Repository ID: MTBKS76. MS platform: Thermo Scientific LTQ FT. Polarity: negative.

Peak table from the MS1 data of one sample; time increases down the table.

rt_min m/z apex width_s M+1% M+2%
6.58 191.019 1.4e6 10 6 1
6.58 383.046 1.2e6 10 13 2
6.58 575.073 1.1e5 8 20 -
6.58 812.157 5.9e4 10 30 -
6.58 1004.184 4.3e4 8 29 -
6.58 620.131 2.3e4 10 - -
6.58 1174.369 2.0e4 7 - -
6.58 1196.212 1.7e4 8 - -
6.60 1241.266 2.2e4 8 - -
6.63 1049.248 1.1e4 7 - -
6.66 613.031 2.7e5 12 22 8
6.66 597.055 2.2e5 12 18 5
6.66 805.056 5.8e4 10 26 -
6.66 789.083 3.9e4 13 28 -
6.66 481.024 2.0e4 19 - -
6.66 520.094 1.7e4 19 - -
6.66 997.082 1.4e4 12 - -
6.66 725.162 1.2e4 13 - -
6.66 865.069 1.2e4 8 - -
6.66 288.987 1.1e4 32 - -
6.69 405.029 2.1e5 15 11 3
6.69 421.002 1.9e5 15 13 -
6.69 533.136 4.6e4 17 17 -
6.69 827.038 3.7e4 12 31 -
6.69 613.013 3.5e4 12 20 -
6.69 627.985 2.6e4 15 - -
6.69 811.065 2.6e4 10 28 -
6.69 843.011 2.5e4 10 28 -
6.69 751.169 2.3e4 8 - -
6.69 1019.065 2.2e4 8 - -
6.69 1021.349 1.8e4 16 47 -
6.69 1035.039 1.4e4 10 - -
6.69 569.173 1.1e4 10 - -
6.71 635.012 5.8e4 15 21 -
6.71 650.987 3.9e4 14 18 12
6.71 619.038 2.9e4 14 20 -
6.71 435.958 1.5e4 19 - -
6.71 864.995 1.4e4 12 - -
6.71 763.119 1.4e4 14 - -
6.71 747.145 1.4e4 18 - -
6.71 849.021 1.1e4 12 - -
6.74 442.985 1.6e4 25 - -
6.77 555.014 1.1e4 22 - -
6.80 347.023 4.5e4 33 11 -
6.80 362.997 4.1e4 27 12 7
6.80 577.007 1.5e4 25 - -
6.83 308.099 1.4e4 22 - -
6.86 475.131 1.4e4 45 - -
6.86 805.417 1.1e4 26 - -
6.89 519.001 1.5e4 42 16 -
7.68 963.345 1.4e4 62 42 -
7.72 747.412 1.6e4 66 44 -
7.76 445.022 2.0e4 44 13 -
7.76 460.995 2.0e4 48 12 7
7.80 289.018 4.0e4 60 9 3
7.80 304.992 2.4e4 82 - -
7.80 439.005 1.3e4 46 11 -
8.17 377.013 1.6e4 19 13 -
8.21 361.039 3.5e4 19 11 -
8.28 433.060 3.2e4 26 14 3
8.28 205.035 2.5e4 41 7 -
8.28 449.034 1.4e4 24 15 -
8.36 419.045 1.1e4 19 11 -
8.48 1145.691 1.8e4 114 - -
8.64 346.056 1.7e4 15 9 -
8.87 875.328 2.0e4 55 37 10
8.87 348.103 1.8e4 50 - -
8.87 1146.694 1.3e4 117 - -
8.87 662.103 1.1e4 14 22 -
8.92 659.396 2.1e4 52 37 7
9.04 191.019 1.2e6 9 6 1
9.04 383.046 1.0e6 7 12 2
9.04 575.073 7.9e4 7 22 -
9.04 812.157 6.4e4 7 31 -
9.04 803.171 2.6e4 5 - -
9.04 767.100 2.6e4 7 - -
9.04 1005.187 1.0e4 7 - -
9.06 625.161 2.6e4 5 - -
9.09 789.083 5.5e4 8 29 -
9.09 627.985 2.5e4 12 61 -
9.12 597.055 2.6e5 10 20 5
9.12 405.029 2.5e5 12 13 2
9.12 613.034 7.2e4 9 21 -
9.12 421.003 6.9e4 12 12 6
9.12 613.017 6.5e4 10 18 -
9.12 811.065 4.7e4 12 25 8
9.12 805.052 2.2e4 10 - -
9.12 1021.348 2.1e4 22 47 -
9.12 1019.064 1.5e4 5 - -
9.12 435.958 1.2e4 14 37 -
9.12 843.003 1.1e4 12 - -
9.15 619.038 5.5e4 11 22 -
9.15 635.013 3.6e4 11 20 -
9.15 827.033 2.3e4 12 23 -
9.15 833.048 1.2e4 9 - -
9.15 805.417 1.1e4 18 41 -
9.18 427.011 1.9e4 12 - -
9.18 442.984 1.1e4 11 - -
9.21 611.072 1.7e4 11 19 -
9.21 633.054 1.6e4 9 19 -
